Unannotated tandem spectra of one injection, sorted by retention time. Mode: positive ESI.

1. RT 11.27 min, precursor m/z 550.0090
95.0090 18
114.9834 18
115.9597 75
133.9684 100
151.9807 58
202.9601 27
229.9176 22
247.9353 45
470.9898 25
526.9968 71

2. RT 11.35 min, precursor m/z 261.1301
187.1466 4
243.1031 7
259.1180 20
261.1320 100

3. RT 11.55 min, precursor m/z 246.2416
124.0844 11
164.0866 7
221.9374 5
227.2144 17
241.1077 5
246.2398 100

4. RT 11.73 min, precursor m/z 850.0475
245.9355 14
246.9199 8
339.9405 9
388.9765 8
675.9778 10
684.6420 8
685.6459 8
807.9998 100
809.0074 21
850.0490 8

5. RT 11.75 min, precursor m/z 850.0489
243.9386 6
245.9407 6
246.9191 6
359.9397 7
675.9714 9
676.0120 6
684.6394 6
807.9993 100
809.0105 27
850.0396 10

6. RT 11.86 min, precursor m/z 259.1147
86.0605 5
95.0861 4
132.0545 4
139.0763 4
230.2394 8
235.8658 5
241.1545 4
241.8892 3
257.2669 3
259.1169 100

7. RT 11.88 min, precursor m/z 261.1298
165.1523 8
258.9915 4
259.0988 10
261.1299 100

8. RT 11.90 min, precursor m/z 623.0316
243.9411 43
245.9347 26
246.9249 28
290.9261 24
393.9662 30
413.9730 37
455.9869 27
477.9874 35
540.0082 62
623.0339 100

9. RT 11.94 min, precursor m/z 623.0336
243.9400 67
246.9209 52
247.9336 45
287.9482 36
393.9687 37
455.9816 48
475.9921 82
477.9898 36
540.0071 77
623.0317 100

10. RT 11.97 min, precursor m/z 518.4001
83.0525 6
116.0720 8
232.2115 10
291.2180 8
317.2230 8
386.3814 10
401.3223 10
501.3654 8
502.3878 7
518.4021 100

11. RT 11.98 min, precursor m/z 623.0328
212.9155 28
245.9377 70
246.9198 43
267.9413 26
289.9412 30
455.9914 37
475.9916 30
477.9916 27
540.0042 48
623.0320 100

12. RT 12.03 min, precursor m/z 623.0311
243.9413 45
245.9355 99
247.9327 55
287.9464 34
393.9691 59
415.9724 38
475.9926 41
477.9874 37
540.0049 65
623.0351 100

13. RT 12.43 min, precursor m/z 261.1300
208.8802 4
226.8880 4
229.1402 4
232.8990 4
250.9116 4
259.1146 13
261.1307 100

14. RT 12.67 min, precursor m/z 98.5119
87.0042 55
89.8889 11
89.9665 5
90.9441 11
96.0094 100

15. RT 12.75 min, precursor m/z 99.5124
87.0045 77
96.0094 74
97.0099 100
98.0043 9

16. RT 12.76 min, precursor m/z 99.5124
74.9391 14
87.0033 73
88.0064 28
89.0987 23
90.9464 21
96.0074 100
96.9840 5
97.0089 70
98.0092 14

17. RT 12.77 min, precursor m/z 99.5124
77.9973 6
87.0028 42
88.0025 8
96.0088 20
97.0102 100
97.0932 5

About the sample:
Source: Homo sapiens
Mass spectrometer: maXis
Run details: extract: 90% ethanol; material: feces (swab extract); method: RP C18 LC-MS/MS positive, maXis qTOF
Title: AMG 500 antibiotics 09222016
